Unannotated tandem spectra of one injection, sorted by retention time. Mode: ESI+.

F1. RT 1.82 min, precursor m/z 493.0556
minor, up to 20% | 334.808, 334.846, 349.013, 363.028, 385.014, 387.029, 391.023, 399.030, 401.041, 429.038, 493.055
major, over 20% | 373.013, 465.060

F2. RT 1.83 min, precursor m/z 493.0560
minor, up to 20% | 148.035, 297.013, 334.832, 334.873, 349.014, 363.029, 385.013, 387.029, 399.029, 401.043, 411.028, 493.056
major, over 20% | 373.013, 391.022, 465.060

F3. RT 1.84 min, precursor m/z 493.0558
minor, up to 20% | 136.072, 188.945, 223.980, 250.105, 349.014, 373.014, 391.024
major, over 20% | 134.032, 250.079, 266.074, 465.059

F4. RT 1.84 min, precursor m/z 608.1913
minor, up to 20% | 104.071, 134.032
major, over 20% | 266.074, 365.105

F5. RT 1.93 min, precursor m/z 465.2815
minor, up to 20% | 125.107, 126.091, 143.118, 267.206, 285.123, 285.217, 303.050, 303.134, 362.216
major, over 20% | 200.164, 303.227, 465.280

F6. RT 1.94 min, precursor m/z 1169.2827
minor, up to 20% | 273.039, 285.040, 303.050, 327.049, 357.059, 369.060, 387.071, 465.104, 489.104, 519.112, 549.122, 567.134
major, over 20% | 405.081, 423.091, 585.144

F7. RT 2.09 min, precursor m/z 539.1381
minor, up to 20% | 64.991, 82.897, 187.951, 211.162, 319.296, 334.825, 375.119, 453.851
major, over 20% | 539.134

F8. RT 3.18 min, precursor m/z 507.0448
minor, up to 20% | 65.075, 98.066, 127.992, 168.904, 334.700, 334.737, 334.760, 340.997, 395.029, 407.029, 461.038
major, over 20% | 359.006, 377.018, 389.017, 401.018, 419.030, 479.052

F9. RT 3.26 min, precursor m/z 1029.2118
minor, up to 20% | 81.036, 81.974, 355.041, 427.061, 589.114
major, over 20% | 445.073, 607.126

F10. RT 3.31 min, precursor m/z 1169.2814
minor, up to 20% | 273.039, 285.039, 303.049, 327.049, 357.060, 369.059, 387.070, 465.101, 567.134
major, over 20% | 405.081, 423.091, 585.144

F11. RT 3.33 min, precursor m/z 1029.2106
minor, up to 20% | 427.063, 607.127
major, over 20% | 445.074

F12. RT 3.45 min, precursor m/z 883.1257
minor, up to 20% | 178.853, 371.009, 395.027, 401.018, 407.028, 419.027, 427.064, 431.332, 673.046, 763.078, 798.648
major, over 20% | 359.006, 377.018, 389.018, 445.073, 461.075, 479.050, 643.040

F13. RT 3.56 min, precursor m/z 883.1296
minor, up to 20% | 340.997, 389.017, 395.029, 401.021, 407.026, 419.028, 427.063, 443.058, 661.049, 673.044, 747.517, 763.084
major, over 20% | 359.008, 377.018, 445.074, 461.070, 479.049, 643.042

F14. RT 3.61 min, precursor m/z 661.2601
minor, up to 20% | 56.050, 74.994, 82.901, 264.014, 309.075, 334.713, 334.777, 348.261, 372.109, 420.106, 421.090, 426.118, 438.117, 643.242
major, over 20% | 342.097, 396.106, 456.128, 474.139

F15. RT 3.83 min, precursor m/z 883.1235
minor, up to 20% | 371.007, 395.028, 407.080, 425.016, 445.074, 627.271, 673.049, 746.168
major, over 20% | 359.006, 377.017, 389.019, 401.018, 407.031, 419.029, 461.038, 479.048, 643.038, 763.078

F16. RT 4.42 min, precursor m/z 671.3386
minor, up to 20% | 126.092, 143.118, 175.039, 200.164, 285.123, 285.217, 303.051, 303.134, 369.062, 369.119, 465.281, 509.129, 568.275, 611.244
major, over 20% | 207.065, 303.227, 639.237, 671.340

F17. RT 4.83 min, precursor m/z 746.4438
minor, up to 20% | 56.050, 70.066, 72.082, 294.242, 312.251, 349.284, 353.278, 367.294, 491.330, 505.292, 523.302, 533.345, 541.309, 615.345, 746.445
major, over 20% | 311.269, 329.279, 577.332

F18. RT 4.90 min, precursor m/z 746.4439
minor, up to 20% | 56.050, 70.066, 72.081, 175.216, 177.055, 294.243, 298.022, 313.282, 349.285, 367.295, 523.302, 615.354, 670.797, 746.445
major, over 20% | 311.269, 329.280, 577.333

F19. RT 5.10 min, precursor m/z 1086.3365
minor, up to 20% | 334.867, 381.061, 632.224, 892.263, 904.255, 956.277, 966.282, 972.280, 1018.287, 1032.297, 1068.320
major, over 20% | 876.265, 908.285, 934.264, 958.264, 982.272, 1000.276, 1036.303

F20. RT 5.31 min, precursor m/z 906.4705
minor, up to 20% | 121.101, 123.117, 139.111, 147.116, 165.127, 167.106, 175.039, 269.225, 287.237, 305.246, 323.258, 351.108, 369.117, 529.317
major, over 20% | 207.065

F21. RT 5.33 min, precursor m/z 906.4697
minor, up to 20% | 95.095, 123.117, 132.071, 305.247, 323.258, 419.464, 747.392, 747.513
major, over 20% | 207.065, 369.118

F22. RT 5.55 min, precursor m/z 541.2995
minor, up to 20% | 203.052, 317.244, 343.172, 361.234, 379.246, 523.287
major, over 20% | 497.308, 541.298

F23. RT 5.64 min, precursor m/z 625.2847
minor, up to 20% | 191.061, 221.074, 289.051, 359.178, 460.711, 493.227, 539.284
major, over 20% | 359.219, 377.230, 581.292, 625.279

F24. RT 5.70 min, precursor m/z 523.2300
minor, up to 20% | 69.034, 95.013, 139.075, 167.070, 229.071, 278.139, 299.056, 308.265, 334.914, 334.951, 345.240, 353.067, 374.126, 523.224
major, over 20% | 136.076, 190.122, 295.165, 349.212

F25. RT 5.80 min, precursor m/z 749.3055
minor, up to 20% | 57.950, 82.899, 86.032, 86.112, 216.176, 334.906, 334.943, 465.188, 563.450, 569.239, 647.155, 670.415
major, over 20% | 447.178, 448.187, 464.181, 466.199, 587.250

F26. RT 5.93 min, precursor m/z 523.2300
minor, up to 20% | 56.986, 92.034, 130.059, 190.123, 246.112, 295.163, 364.141, 374.125, 502.604
major, over 20% | 136.075, 349.212

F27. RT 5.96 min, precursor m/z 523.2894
minor, up to 20% | 273.038, 299.055, 303.049, 327.050, 334.994, 361.093, 369.058, 385.091, 439.100, 451.100, 457.111, 469.113, 487.122, 505.131
major, over 20% | 373.091, 403.102, 427.102, 523.287

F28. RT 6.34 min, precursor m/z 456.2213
minor, up to 20% | 220.130, 264.120, 276.157, 292.115, 294.167, 338.157, 364.136, 456.219
major, over 20% | 208.130, 382.147

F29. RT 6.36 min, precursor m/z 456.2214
minor, up to 20% | 220.130, 264.120, 276.157, 292.115, 294.167, 334.997, 335.036, 338.156, 364.134, 456.220
major, over 20% | 208.131, 382.147

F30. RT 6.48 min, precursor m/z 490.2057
minor, up to 20% | 198.126, 237.097, 254.114, 298.104, 310.140, 326.100, 328.151, 335.020, 372.141, 398.122, 490.200
major, over 20% | 242.115, 416.131

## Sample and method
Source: Iris germanica
Acquired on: Orbitrap Fusion
Setting: botanical garden, adult live plants
Material: leaf
Project: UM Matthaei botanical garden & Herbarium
